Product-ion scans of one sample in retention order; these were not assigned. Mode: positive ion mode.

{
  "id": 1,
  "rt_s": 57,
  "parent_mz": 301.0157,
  "peaks": [[81.0546,78],[107.0609,190],[108.0671,362],[159.0776,105],[185.0823,719],[186.0904,999],[187.0923,126],[204.0320,227],[206.0257,133],[219.0428,156],[220.0463,96],[221.0573,564],[223.0531,339],[281.1616,80]]
}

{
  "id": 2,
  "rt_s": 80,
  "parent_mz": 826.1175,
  "peaks": [[146.0596,112],[188.0707,260],[205.0945,156],[336.0746,43],[351.0302,50],[403.1573,55],[477.9949,46],[539.9469,42],[540.0015,48],[621.9309,51],[622.0280,999],[623.0327,187],[624.0246,77],[674.0247,42]]
}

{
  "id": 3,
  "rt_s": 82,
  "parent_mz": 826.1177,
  "peaks": [[188.0715,362],[189.0757,54],[205.0964,130],[622.0281,999],[623.0305,151],[624.0286,44]]
}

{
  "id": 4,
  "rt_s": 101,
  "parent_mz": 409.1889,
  "peaks": [[99.0476,65],[136.9288,63],[139.0442,74],[167.0705,999],[168.0753,107],[169.0783,67],[181.0876,107],[190.9636,93],[193.0879,183],[211.0966,72],[229.1089,65],[238.1104,65],[251.0914,67],[315.8528,65]]
}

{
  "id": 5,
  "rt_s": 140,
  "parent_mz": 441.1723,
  "peaks": [[139.0436,122],[140.0669,117],[151.0376,92],[155.1129,100],[156.0691,98],[185.0430,117],[241.1440,258],[242.1460,106],[243.0401,109],[244.0843,187],[259.0768,147],[273.0532,114],[293.1440,95],[441.1740,999]]
}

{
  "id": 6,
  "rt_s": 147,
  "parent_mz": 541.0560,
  "peaks": [[108.0436,242],[156.0112,999],[157.0131,116],[158.0071,48],[265.1391,50],[269.1333,63],[271.0315,609],[272.0348,83],[273.0285,81],[281.1356,78],[283.1501,174]]
}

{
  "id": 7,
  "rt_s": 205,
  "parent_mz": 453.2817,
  "peaks": [[84.0674,56],[105.0739,68],[125.0593,51],[149.0715,51],[151.0394,54],[181.0443,51],[193.1246,63],[223.1372,72],[249.1413,75],[265.1479,65],[313.0992,72],[451.1977,67],[451.2618,228],[453.2809,999]]
}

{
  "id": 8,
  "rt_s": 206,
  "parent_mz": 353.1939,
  "peaks": [[97.0630,75],[97.0972,113],[125.0577,85],[210.1298,83],[233.1170,80],[235.0936,78],[236.0928,102],[251.1287,75],[252.1238,75],[307.1598,73],[333.2032,147],[351.1805,178],[351.2132,999],[353.1918,305]]
}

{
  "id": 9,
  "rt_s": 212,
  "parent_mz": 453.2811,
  "peaks": [[119.0844,52],[135.0809,67],[181.0510,53],[231.1197,48],[307.1925,50],[323.1838,51],[335.1718,47],[393.1917,59],[393.2155,70],[433.2527,95],[435.2741,52],[451.2310,200],[451.2649,504],[453.2810,999]]
}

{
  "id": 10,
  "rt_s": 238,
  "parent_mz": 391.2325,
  "peaks": [[105.0691,577],[125.0960,731],[157.0859,546],[162.0946,690],[189.1133,639],[190.1500,536],[203.1286,577],[205.0798,567],[213.1146,669],[227.1277,855],[245.1394,968],[251.1286,618],[262.1214,536],[389.1964,999]]
}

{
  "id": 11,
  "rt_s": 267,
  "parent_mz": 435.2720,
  "peaks": [[107.0876,138],[109.0986,136],[125.0957,193],[171.0981,113],[175.0698,143],[219.2115,111],[245.1362,242],[251.1220,136],[277.1408,116],[291.1543,109],[319.1881,106],[417.2849,127],[433.2556,478],[435.2699,999]]
}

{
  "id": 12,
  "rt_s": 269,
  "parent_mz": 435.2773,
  "peaks": [[97.1001,258],[109.0996,309],[119.0870,216],[125.0947,479],[147.0777,263],[189.0956,203],[219.2115,309],[237.2138,207],[245.1347,677],[334.2115,216],[345.2040,233],[417.2425,220],[419.2390,284],[433.2533,999]]
}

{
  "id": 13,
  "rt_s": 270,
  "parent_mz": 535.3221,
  "peaks": [[147.0818,146],[147.1180,144],[205.0833,232],[233.1125,168],[245.1356,138],[251.1295,248],[265.1392,171],[307.1874,168],[335.1854,152],[393.2193,188],[419.2426,353],[475.2693,265],[533.3061,869],[535.3204,999]]
}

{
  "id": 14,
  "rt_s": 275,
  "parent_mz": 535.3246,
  "peaks": [[93.0699,139],[95.0477,157],[161.1001,168],[167.0712,147],[167.1072,163],[213.1135,219],[227.1282,150],[258.1130,160],[265.1359,147],[291.1578,155],[481.2852,142],[517.2756,142],[533.3033,361],[535.3225,999]]
}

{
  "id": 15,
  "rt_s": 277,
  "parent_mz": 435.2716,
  "peaks": [[109.1025,102],[125.0934,55],[145.1008,56],[173.1189,51],[189.1123,60],[193.1197,48],[227.1282,94],[229.1465,68],[245.1392,112],[319.1846,74],[335.1829,77],[399.2464,47],[433.2545,173],[435.2709,999]]
}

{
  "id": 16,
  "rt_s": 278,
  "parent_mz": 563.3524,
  "peaks": [[95.0496,138],[107.0845,123],[125.0934,155],[177.0586,158],[193.1591,123],[218.1303,155],[222.1616,123],[229.1369,138],[251.1256,235],[321.1411,138],[365.2258,133],[561.2660,135],[561.3385,458],[563.3531,999]]
}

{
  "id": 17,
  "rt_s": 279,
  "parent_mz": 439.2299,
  "peaks": [[112.0961,93],[123.0753,83],[135.0819,95],[147.1172,119],[163.1149,77],[167.1150,81],[193.0479,97],[196.1390,77],[267.1179,85],[387.2059,81],[436.2752,121],[437.2088,133],[437.2508,117],[439.2287,999]]
}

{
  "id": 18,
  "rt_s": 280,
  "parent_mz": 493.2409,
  "peaks": [[123.0807,92],[125.0934,90],[137.0958,87],[145.0990,141],[153.0956,87],[163.1096,115],[171.1006,112],[189.1145,136],[249.1084,976],[250.1127,199],[305.1346,440],[491.2555,204],[491.3019,97],[493.2411,999]]
}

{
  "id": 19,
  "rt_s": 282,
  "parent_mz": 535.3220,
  "peaks": [[125.0963,146],[177.1297,155],[221.1153,168],[245.1400,268],[267.1584,163],[319.1535,152],[338.1701,149],[377.1921,171],[393.2206,196],[419.2391,326],[433.2581,171],[517.3062,240],[533.3011,502],[535.3183,999]]
}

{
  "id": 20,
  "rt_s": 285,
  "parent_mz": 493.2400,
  "peaks": [[109.0630,68],[121.0998,66],[135.0796,57],[147.1157,57],[177.1642,54],[209.1551,59],[227.1293,59],[249.1097,91],[265.1413,62],[288.1500,56],[305.1316,74],[447.2343,74],[491.2963,118],[493.2406,999]]
}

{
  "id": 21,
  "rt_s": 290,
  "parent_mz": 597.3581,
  "peaks": [[109.0638,80],[125.0967,71],[189.1121,85],[227.1242,105],[265.1467,80],[267.1210,70],[353.2292,194],[365.1879,85],[409.2180,80],[409.2591,143],[425.2208,82],[439.2299,77],[595.3430,155],[597.3594,999]]
}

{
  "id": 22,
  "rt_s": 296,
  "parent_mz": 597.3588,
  "peaks": [[101.0616,163],[109.0987,228],[125.0956,193],[189.1269,147],[197.0812,139],[209.1142,174],[219.1357,145],[227.1284,163],[265.1065,158],[379.2101,195],[409.1811,276],[437.2186,142],[595.3387,699],[597.3608,999]]
}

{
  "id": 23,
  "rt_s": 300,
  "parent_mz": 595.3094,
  "peaks": [[107.0826,71],[125.0967,79],[209.0773,225],[249.1107,99],[293.1953,71],[351.1816,71],[397.2232,75],[407.2015,182],[409.2215,232],[410.2279,114],[435.1964,140],[593.3263,174],[593.3782,77],[595.3104,999]]
}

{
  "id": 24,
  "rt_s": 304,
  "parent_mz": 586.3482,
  "peaks": [[97.0994,208],[125.0957,624],[139.0737,285],[153.0876,475],[157.0850,257],[175.0983,393],[189.1129,385],[213.1125,742],[227.1266,999],[231.1255,226],[245.1376,262],[383.2029,470],[401.2177,426],[415.2367,218]]
}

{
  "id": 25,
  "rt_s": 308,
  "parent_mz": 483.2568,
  "peaks": [[97.1024,81],[125.0945,111],[133.0985,99],[139.1109,98],[167.1077,112],[189.1121,173],[195.1020,174],[211.0916,104],[239.1249,404],[267.1201,253],[273.1647,95],[295.1508,174],[296.1512,88],[483.2544,999]]
}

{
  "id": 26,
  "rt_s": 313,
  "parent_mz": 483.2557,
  "peaks": [[97.1011,84],[103.0553,90],[105.0705,121],[127.1143,79],[147.1326,93],[165.0945,128],[183.1257,79],[189.0833,90],[202.1755,79],[303.1154,93],[373.2465,97],[481.2132,104],[481.2487,90],[483.2551,999]]
}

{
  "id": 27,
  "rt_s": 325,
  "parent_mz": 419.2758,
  "peaks": [[79.0537,110],[83.0733,107],[93.0692,99],[95.0865,96],[157.0608,101],[181.1583,104],[251.1191,101],[271.0856,129],[357.2436,99],[401.2662,107],[417.1918,120],[417.2263,134],[417.2564,150],[419.2754,999]]
}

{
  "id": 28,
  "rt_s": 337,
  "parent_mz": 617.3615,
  "peaks": [[97.0658,632],[107.0847,649],[121.0608,538],[125.0973,794],[223.0769,470],[227.1280,632],[253.1524,512],[379.1872,495],[413.2631,675],[455.9884,538],[477.9888,478],[540.0030,999],[615.3590,461],[617.3630,785]]
}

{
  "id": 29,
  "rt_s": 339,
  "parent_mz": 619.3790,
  "peaks": [[227.1270,102],[289.9441,141],[291.9387,71],[331.9541,132],[393.9718,236],[413.9762,213],[415.9726,126],[455.9858,99],[475.9911,198],[477.9899,428],[540.0056,999],[541.0018,84],[558.0143,295],[619.3763,92]]
}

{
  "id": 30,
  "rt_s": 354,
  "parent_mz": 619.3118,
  "peaks": [[290.9324,99],[311.9443,107],[331.9567,105],[351.9633,95],[391.9773,92],[393.9721,162],[395.9659,104],[413.9807,172],[415.9727,207],[455.9877,243],[475.9903,225],[477.9890,527],[540.0063,999],[558.0164,371]]
}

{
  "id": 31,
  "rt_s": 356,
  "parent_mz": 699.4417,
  "peaks": [[161.1364,114],[187.1305,70],[211.1443,70],[227.1362,80],[263.1251,72],[307.1856,97],[371.1676,91],[437.2425,108],[465.3295,95],[472.6988,78],[651.3364,99],[697.2800,82],[697.4256,97],[699.4458,999]]
}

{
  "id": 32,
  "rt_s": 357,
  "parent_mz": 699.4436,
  "peaks": [[97.0639,68],[99.0422,58],[151.0401,62],[173.0938,65],[189.1128,81],[201.1618,62],[265.1738,60],[395.3046,60],[413.2579,62],[415.2237,62],[569.2682,58],[605.4312,89],[697.4151,199],[699.4426,999]]
}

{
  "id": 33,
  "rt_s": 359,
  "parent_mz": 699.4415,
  "peaks": [[109.1012,89],[125.0958,87],[135.0825,139],[149.0933,87],[184.0718,98],[189.1681,102],[195.1362,91],[224.0982,91],[405.2689,120],[429.1846,89],[437.2972,96],[652.3273,102],[697.4191,187],[699.4405,999]]
}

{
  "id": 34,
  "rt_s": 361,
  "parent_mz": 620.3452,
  "peaks": [[329.9582,85],[331.9514,134],[351.9617,164],[393.9705,306],[413.9772,186],[415.9742,118],[455.9864,259],[456.9867,100],[457.9867,152],[475.9947,185],[477.9897,333],[540.0059,999],[541.0046,94],[558.0140,333]]
}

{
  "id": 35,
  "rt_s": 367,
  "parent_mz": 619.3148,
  "peaks": [[289.9421,133],[290.9277,134],[331.9536,175],[393.9713,315],[395.9662,112],[413.9767,213],[415.9694,266],[455.9888,203],[457.9792,116],[475.9948,320],[477.9891,487],[540.0043,999],[558.0161,412],[619.3082,251]]
}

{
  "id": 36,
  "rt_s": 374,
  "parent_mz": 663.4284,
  "peaks": [[145.0626,59],[189.1127,61],[201.1236,81],[205.1259,63],[223.1313,71],[227.1956,60],[228.2147,77],[237.1988,56],[452.3153,57],[456.2712,74],[547.3608,59],[661.3304,61],[661.3940,63],[663.4290,999]]
}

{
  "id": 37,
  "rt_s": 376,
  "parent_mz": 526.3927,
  "peaks": [[119.0839,108],[123.0855,58],[143.0883,65],[168.1026,62],[169.0878,95],[179.0712,65],[183.1205,60],[188.9603,60],[197.1305,62],[227.2005,999],[228.2082,98],[317.0612,60],[381.2612,62],[523.6011,113]]
}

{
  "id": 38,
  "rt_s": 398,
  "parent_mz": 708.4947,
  "peaks": [[133.0833,36],[165.0925,42],[174.0935,50],[201.1010,39],[235.1544,36],[284.3260,36],[427.2438,39],[519.3409,58],[550.3232,36],[582.0108,34],[609.3171,36],[642.0485,37],[705.4344,69],[708.4975,999]]
}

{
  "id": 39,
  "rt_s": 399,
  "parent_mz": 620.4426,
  "peaks": [[291.9372,96],[331.9539,139],[349.9660,108],[351.9573,175],[354.9382,101],[393.9708,282],[413.9739,192],[455.9867,187],[475.9952,267],[477.9882,425],[540.0056,999],[541.0111,212],[558.0153,356],[620.4410,829]]
}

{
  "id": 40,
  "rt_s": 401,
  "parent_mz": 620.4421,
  "peaks": [[269.9357,142],[287.9471,142],[289.9427,137],[331.9526,220],[333.9489,169],[393.9709,262],[413.9775,230],[415.9735,165],[455.9861,177],[475.9923,443],[477.9907,431],[540.0062,999],[558.0139,304],[620.4426,744]]
}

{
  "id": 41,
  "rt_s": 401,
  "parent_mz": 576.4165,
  "peaks": [[121.1025,69],[152.0084,62],[203.1451,57],[259.1732,85],[269.0796,62],[288.0487,66],[309.1748,62],[333.3023,67],[367.1239,54],[399.2183,54],[415.2481,54],[574.3173,64],[574.8626,69],[576.4138,999]]
}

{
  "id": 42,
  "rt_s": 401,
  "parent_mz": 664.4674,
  "peaks": [[107.0880,84],[137.1341,87],[154.0951,75],[184.0765,92],[245.1466,77],[246.1953,82],[271.1776,80],[279.1584,84],[379.2029,96],[412.2991,82],[436.2437,82],[503.2568,101],[519.2577,82],[664.4669,999]]
}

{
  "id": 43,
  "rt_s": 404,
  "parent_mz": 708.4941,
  "peaks": [[111.0801,64],[135.0942,56],[151.0719,64],[175.1171,59],[194.9388,64],[221.1389,56],[247.1837,58],[333.2405,81],[341.9561,58],[354.1715,58],[705.4711,64],[706.3234,58],[706.4236,84],[708.4921,999]]
}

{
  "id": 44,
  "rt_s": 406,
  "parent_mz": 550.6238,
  "peaks": [[89.0624,73],[93.0719,72],[109.1034,67],[120.9557,83],[189.1161,73],[208.9449,70],[264.9695,67],[289.2328,66],[333.1604,67],[337.2366,85],[471.3613,77],[547.3581,85],[548.6166,81],[550.6268,999]]
}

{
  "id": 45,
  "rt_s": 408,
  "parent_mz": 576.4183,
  "peaks": [[191.1097,179],[215.0221,165],[216.1537,160],[217.1679,155],[228.1350,150],[248.0957,150],[253.1335,145],[255.2099,179],[304.8516,165],[307.1089,160],[343.9366,165],[353.1941,150],[574.3542,213],[576.4161,999]]
}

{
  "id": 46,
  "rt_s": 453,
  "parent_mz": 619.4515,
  "peaks": [[329.9581,149],[331.9536,325],[351.9620,225],[371.9747,111],[393.9673,228],[413.9810,216],[415.9708,213],[455.9875,153],[457.9830,162],[475.9923,153],[477.9887,593],[494.0085,123],[540.0057,999],[558.0175,421]]
}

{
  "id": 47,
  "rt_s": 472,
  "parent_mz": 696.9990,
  "peaks": [[117.0915,999],[157.1033,541],[175.1365,416],[219.1326,444],[227.1264,444],[231.2101,555],[233.1741,694],[239.1533,416],[289.1515,444],[292.2140,430],[389.2486,486],[447.2992,472],[621.4087,513],[662.4771,472]]
}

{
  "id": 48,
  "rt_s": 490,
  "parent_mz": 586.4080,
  "peaks": [[93.0603,999],[98.1006,819],[147.0046,819],[198.1101,897],[217.1179,845],[242.1561,922],[281.1682,871],[331.1569,819],[368.9422,948],[553.8753,717],[565.3975,768],[565.8707,692],[566.8949,819],[583.3815,768]]
}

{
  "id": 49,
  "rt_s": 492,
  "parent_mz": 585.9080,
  "peaks": [[99.0814,659],[147.1145,574],[157.1237,617],[171.1032,659],[180.8986,638],[191.1290,680],[221.1153,765],[233.1767,638],[263.1736,701],[285.1226,701],[359.0643,638],[386.9711,701],[401.2662,744],[558.0236,999]]
}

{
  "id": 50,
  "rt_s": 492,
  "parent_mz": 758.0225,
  "peaks": [[174.1146,109],[175.1301,103],[191.0685,100],[216.1918,136],[227.1285,118],[233.1765,106],[263.0444,103],[291.2177,94],[305.1403,97],[430.3120,106],[621.4309,141],[680.7009,106],[737.5007,109],[758.0213,999]]
}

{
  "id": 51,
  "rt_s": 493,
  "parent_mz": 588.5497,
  "peaks": [[87.0422,175],[109.0951,160],[184.8898,285],[193.0804,165],[282.2615,150],[292.2177,160],[302.1075,190],[303.1572,160],[333.1669,205],[349.1638,205],[401.2303,165],[429.2728,125],[444.3419,155],[588.5536,999]]
}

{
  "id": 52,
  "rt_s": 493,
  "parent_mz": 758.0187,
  "peaks": [[175.1383,122],[193.1247,137],[233.1694,130],[251.1824,114],[261.2420,118],[263.9592,133],[267.1297,141],[310.2087,152],[353.1567,114],[371.2373,141],[401.8528,118],[755.5478,236],[756.4948,172],[758.0154,999]]
}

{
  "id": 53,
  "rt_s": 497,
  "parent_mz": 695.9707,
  "peaks": [[87.0419,999],[117.0906,292],[130.0841,223],[203.1259,366],[233.1812,230],[241.1442,273],[273.2018,223],[311.3032,304],[399.2289,298],[417.2418,230],[475.2861,515],[504.2496,223],[533.3248,242],[591.3722,242]]
}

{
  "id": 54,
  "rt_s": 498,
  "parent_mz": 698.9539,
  "peaks": [[87.0430,223],[109.0640,89],[113.0598,91],[142.9359,86],[186.2409,86],[233.0249,86],[311.3007,106],[342.2069,86],[345.9452,83],[387.0144,86],[399.2346,137],[417.2407,106],[591.3740,167],[698.9519,999]]
}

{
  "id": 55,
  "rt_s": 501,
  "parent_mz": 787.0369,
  "peaks": [[115.0751,165],[117.0926,180],[124.0846,260],[161.1201,122],[162.9961,122],[175.1339,241],[245.2216,130],[402.0326,126],[429.2781,203],[493.3573,138],[549.3243,142],[606.9330,130],[785.4901,126],[787.0383,999]]
}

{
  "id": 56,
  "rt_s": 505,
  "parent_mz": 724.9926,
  "peaks": [[87.0442,999],[88.0473,296],[117.0901,306],[175.1290,438],[203.1277,673],[233.1749,398],[261.1708,321],[475.2871,336],[495.2651,240],[649.4051,377],[663.4568,219],[685.4404,500],[686.4463,341],[723.4675,250]]
}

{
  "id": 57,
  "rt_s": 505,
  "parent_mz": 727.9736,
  "peaks": [[87.0325,88],[87.0453,230],[203.1241,86],[313.2961,99],[316.2888,86],[591.3726,88],[685.4374,163],[686.4495,174],[704.4494,88],[724.8309,95],[725.4942,108],[725.8159,90],[726.1677,131],[727.9719,999]]
}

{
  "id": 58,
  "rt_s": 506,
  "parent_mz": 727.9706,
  "peaks": [[87.0435,139],[121.1026,83],[157.1260,85],[203.1279,108],[279.1854,77],[305.1545,77],[417.2497,85],[457.2781,93],[515.3240,116],[685.4332,145],[686.4402,149],[704.4743,91],[725.4833,131],[727.9764,999]]
}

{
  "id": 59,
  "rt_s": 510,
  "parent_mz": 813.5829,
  "peaks": [[108.0844,579],[117.0902,999],[145.0890,434],[175.1318,736],[176.1411,618],[186.1239,855],[300.8073,447],[379.3192,486],[393.1734,447],[447.2836,473],[628.8960,486],[690.4669,500],[699.5968,460],[795.5439,460]]
}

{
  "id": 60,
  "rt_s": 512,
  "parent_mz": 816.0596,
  "peaks": [[91.0523,75],[99.0715,75],[117.0914,170],[161.1074,88],[175.1346,152],[195.0123,82],[226.9485,75],[251.1919,79],[291.2177,104],[350.2103,88],[391.0836,79],[522.2772,91],[814.5515,179],[816.0595,999]]
}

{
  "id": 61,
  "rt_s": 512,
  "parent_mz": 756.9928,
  "peaks": [[87.0416,102],[117.0908,75],[181.9501,67],[200.1204,81],[261.1766,82],[295.8967,73],[337.1006,90],[341.1914,67],[341.3526,84],[342.9439,71],[359.2061,121],[417.2443,157],[733.4583,86],[756.9938,999]]
}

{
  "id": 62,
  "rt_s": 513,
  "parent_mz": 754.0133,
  "peaks": [[87.0424,999],[99.0803,359],[117.0901,588],[135.1035,239],[153.0907,193],[203.1279,421],[261.1756,281],[325.1688,250],[406.7339,193],[417.2490,245],[515.3356,213],[533.3226,203],[649.4136,265],[733.4980,448]]
}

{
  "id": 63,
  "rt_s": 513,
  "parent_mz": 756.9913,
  "peaks": [[87.0443,203],[203.1280,74],[226.9485,68],[341.1964,53],[359.2066,83],[377.2433,56],[411.3778,59],[417.2483,73],[475.2881,56],[493.3040,55],[533.3264,95],[708.4529,62],[733.4864,101],[756.9907,999]]
}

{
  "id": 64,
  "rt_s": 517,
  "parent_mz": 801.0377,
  "peaks": [[87.0452,351],[99.0776,173],[117.0906,193],[124.0904,158],[169.0957,193],[203.1363,183],[360.2090,163],[418.2531,178],[442.3172,163],[475.2978,213],[524.6287,193],[666.4629,183],[799.5283,386],[801.0361,999]]
}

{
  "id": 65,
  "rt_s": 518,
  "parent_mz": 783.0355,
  "peaks": [[87.0435,999],[87.0888,263],[101.0938,257],[117.0893,520],[203.1257,675],[261.1708,391],[277.1762,250],[315.1957,250],[359.2075,364],[475.2900,297],[495.3594,277],[533.3313,446],[559.5079,446],[592.3727,263]]
}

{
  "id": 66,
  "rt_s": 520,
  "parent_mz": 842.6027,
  "peaks": [[87.0384,410],[117.0886,799],[175.1325,999],[213.1082,569],[233.1712,849],[236.1299,440],[255.1609,549],[273.6993,350],[313.1998,360],[335.1852,340],[387.2419,430],[389.2514,350],[531.6628,410],[559.5171,400]]
}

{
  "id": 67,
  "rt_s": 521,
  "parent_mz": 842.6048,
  "peaks": [[115.0932,219],[117.0918,634],[175.1104,382],[194.1225,208],[233.1740,999],[234.1828,236],[255.1602,354],[264.2701,208],[291.2164,455],[309.1682,219],[447.2943,202],[559.5105,376],[563.3784,213],[591.8633,230]]
}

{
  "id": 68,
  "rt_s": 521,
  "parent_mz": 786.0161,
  "peaks": [[87.0428,217],[98.0731,84],[203.1294,234],[233.1745,107],[291.2111,115],[329.1998,84],[341.1921,132],[417.2516,117],[475.2912,102],[559.5245,127],[763.0001,100],[783.0326,119],[784.0466,100],[786.0169,999]]
}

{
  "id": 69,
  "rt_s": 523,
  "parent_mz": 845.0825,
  "peaks": [[175.1316,137],[263.0867,86],[273.1854,80],[357.8695,95],[389.2533,84],[506.3284,93],[559.5200,93],[619.4342,80],[621.3836,82],[621.4245,82],[679.4510,135],[835.6802,86],[843.5808,155],[845.0822,999]]
}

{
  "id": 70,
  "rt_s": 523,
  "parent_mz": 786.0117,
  "peaks": [[87.0430,149],[124.0749,67],[223.0872,78],[255.1180,116],[259.1319,76],[263.9531,67],[284.8103,78],[341.2004,78],[417.2460,90],[649.4056,69],[704.4575,126],[766.4977,78],[769.7375,74],[786.0128,999]]
}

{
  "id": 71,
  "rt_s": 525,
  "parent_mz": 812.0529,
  "peaks": [[87.0416,999],[88.0447,520],[108.0824,309],[117.0934,577],[145.0860,422],[203.1294,577],[261.1730,333],[277.1823,292],[308.2372,300],[319.2109,317],[417.2391,447],[573.3519,422],[792.0383,300],[810.5411,300]]
}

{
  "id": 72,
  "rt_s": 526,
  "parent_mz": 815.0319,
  "peaks": [[87.0445,324],[145.0928,69],[197.1109,93],[203.1294,125],[244.1624,66],[331.2080,63],[417.2482,165],[420.2547,64],[457.2747,71],[591.3727,101],[634.5743,114],[811.5789,71],[812.5410,80],[815.0308,999]]
}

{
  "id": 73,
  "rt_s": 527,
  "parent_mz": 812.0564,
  "peaks": [[87.0438,999],[88.0471,179],[117.0925,230],[145.0855,182],[175.1343,312],[200.1223,196],[203.1281,834],[233.1768,254],[261.1688,179],[341.1974,271],[407.2964,209],[417.2397,192],[536.3885,175],[590.3571,172]]
}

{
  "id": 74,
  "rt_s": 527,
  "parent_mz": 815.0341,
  "peaks": [[87.0439,192],[88.0458,59],[203.1322,90],[204.1284,80],[229.1378,82],[262.1688,54],[341.1884,97],[417.2481,74],[649.4207,72],[689.4390,52],[707.4674,52],[792.0363,78],[813.0535,59],[815.0345,999]]
}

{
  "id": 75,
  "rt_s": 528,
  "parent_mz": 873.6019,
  "peaks": [[99.0801,113],[117.0919,155],[175.1318,109],[186.1200,109],[233.1805,74],[255.1539,86],[256.1708,95],[331.2116,97],[389.2427,95],[439.2271,76],[447.2965,79],[757.5253,77],[871.6255,102],[873.5975,999]]
}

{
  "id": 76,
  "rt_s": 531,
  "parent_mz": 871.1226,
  "peaks": [[115.0774,551],[117.0901,747],[157.1024,821],[175.1334,999],[176.1386,448],[233.1749,840],[255.1563,541],[284.2725,411],[313.2061,392],[325.0970,383],[429.2304,373],[505.3379,364],[679.4476,373],[853.5804,373]]
}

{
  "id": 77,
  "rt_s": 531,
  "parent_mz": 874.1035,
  "peaks": [[117.0921,133],[175.1294,130],[197.2339,89],[211.0373,92],[226.9515,115],[233.1745,214],[244.1645,150],[429.2841,115],[487.3293,140],[571.7325,99],[680.4625,127],[853.5754,135],[872.5897,280],[874.1013,999]]
}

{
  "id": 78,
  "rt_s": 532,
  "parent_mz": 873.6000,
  "peaks": [[117.0896,231],[175.1351,78],[273.1917,80],[289.1991,129],[313.1955,91],[323.0643,84],[331.2043,100],[371.2397,118],[389.2542,220],[429.2853,84],[505.3256,124],[679.5116,100],[871.5564,98],[873.5996,999]]
}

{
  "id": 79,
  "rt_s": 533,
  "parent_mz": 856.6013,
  "peaks": [[87.0440,999],[117.0893,519],[175.1330,807],[176.1399,355],[203.1274,653],[215.0952,355],[233.1750,451],[261.1684,577],[447.3021,423],[475.2873,403],[501.8329,365],[545.3547,346],[574.3700,346],[854.5763,461]]
}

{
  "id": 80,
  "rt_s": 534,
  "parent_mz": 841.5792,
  "peaks": [[87.0431,999],[117.0910,376],[203.1297,308],[233.1758,281],[261.1729,281],[417.2492,171],[418.2495,201],[476.3311,209],[574.3546,194],[591.3793,182],[747.4848,209],[766.5221,171],[839.7853,175],[841.5892,330]]
}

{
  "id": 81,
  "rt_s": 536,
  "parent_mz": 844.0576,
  "peaks": [[87.0441,166],[117.0908,60],[145.0843,63],[203.1273,78],[341.1913,126],[359.2119,77],[371.2403,69],[399.2364,72],[417.2436,70],[417.3246,69],[475.2899,107],[592.3809,70],[841.5756,96],[844.0551,999]]
}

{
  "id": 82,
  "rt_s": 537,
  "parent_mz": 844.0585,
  "peaks": [[87.0428,164],[145.0847,59],[203.1246,58],[261.1717,91],[341.1970,54],[399.2425,67],[417.2422,52],[418.2609,51],[475.2828,81],[631.3661,52],[766.5038,61],[825.5381,67],[841.5690,64],[844.0577,999]]
}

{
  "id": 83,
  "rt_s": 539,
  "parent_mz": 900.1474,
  "peaks": [[115.0753,647],[117.0884,999],[175.1332,641],[176.1369,289],[233.1787,320],[255.1546,346],[291.2154,396],[371.2453,314],[447.2904,358],[487.3319,302],[603.4007,295],[621.4167,289],[679.4543,302],[737.4985,308]]
}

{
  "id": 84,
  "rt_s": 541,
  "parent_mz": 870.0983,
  "peaks": [[87.0440,999],[117.0899,408],[200.1216,217],[203.1256,494],[261.1705,382],[262.1780,176],[291.2143,172],[341.2008,172],[359.2051,191],[417.2534,176],[475.2861,337],[515.3246,187],[867.6533,206],[870.1010,326]]
}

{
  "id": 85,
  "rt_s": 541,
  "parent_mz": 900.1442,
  "peaks": [[101.0925,386],[115.0752,435],[117.0905,969],[175.1324,603],[186.1212,366],[206.1450,435],[233.1800,999],[508.2864,406],[539.2795,376],[545.3604,356],[605.4227,366],[662.4616,366],[677.4316,406],[879.1121,366]]
}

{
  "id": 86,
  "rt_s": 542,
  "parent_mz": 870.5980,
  "peaks": [[87.0440,847],[117.0912,433],[175.1334,334],[200.1210,270],[203.1262,999],[204.1306,213],[261.1726,273],[291.2235,239],[319.2185,216],[320.2150,285],[359.2025,289],[417.2423,266],[475.2847,235],[870.5869,346]]
}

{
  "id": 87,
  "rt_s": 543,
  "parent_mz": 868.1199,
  "peaks": [[87.0433,999],[117.0910,261],[145.0835,361],[175.1306,311],[203.1275,896],[233.1780,281],[261.1692,508],[319.2088,381],[341.1933,321],[399.2344,257],[417.2456,471],[475.2919,304],[591.3802,271],[707.4583,214]]
}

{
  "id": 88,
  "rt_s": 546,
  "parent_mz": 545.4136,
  "peaks": [[110.0394,336],[195.9689,288],[204.9173,298],[233.1147,893],[249.0753,432],[249.1130,336],[263.1625,999],[264.1573,528],[294.3090,538],[295.8903,269],[296.3262,500],[298.3487,903],[309.3247,298],[345.1933,288]]
}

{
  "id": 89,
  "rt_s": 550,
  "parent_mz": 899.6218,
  "peaks": [[87.0425,999],[117.0921,496],[145.0889,328],[200.1228,258],[203.1272,738],[204.1312,242],[233.1759,234],[258.1626,254],[261.1713,379],[319.2148,265],[459.2418,261],[475.2872,332],[881.5720,250],[899.6106,340]]
}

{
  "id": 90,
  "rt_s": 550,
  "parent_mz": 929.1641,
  "peaks": [[115.0765,615],[117.0918,571],[175.1326,999],[186.1326,406],[215.1423,439],[233.1755,922],[251.1828,538],[302.2188,461],[371.2359,702],[494.7833,384],[616.6176,406],[661.4484,417],[777.5286,373],[853.5898,384]]
}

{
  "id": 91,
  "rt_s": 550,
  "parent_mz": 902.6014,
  "peaks": [[87.0441,402],[145.0871,98],[203.1254,268],[244.1659,94],[255.1563,94],[258.1635,132],[261.1679,217],[283.1191,118],[417.2413,94],[574.3649,103],[631.3956,94],[899.1127,125],[900.6273,100],[902.6019,999]]
}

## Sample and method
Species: Homo sapiens
Acquired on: maXis
Preparation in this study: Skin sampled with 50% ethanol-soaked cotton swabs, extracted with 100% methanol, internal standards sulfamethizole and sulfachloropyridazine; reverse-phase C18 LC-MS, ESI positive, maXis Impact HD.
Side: Left
Material: face skin swab
Clinical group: transplant recipients, chronic illness
Time: clinic visit
Treatment: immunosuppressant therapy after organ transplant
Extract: methanol 100%
Method: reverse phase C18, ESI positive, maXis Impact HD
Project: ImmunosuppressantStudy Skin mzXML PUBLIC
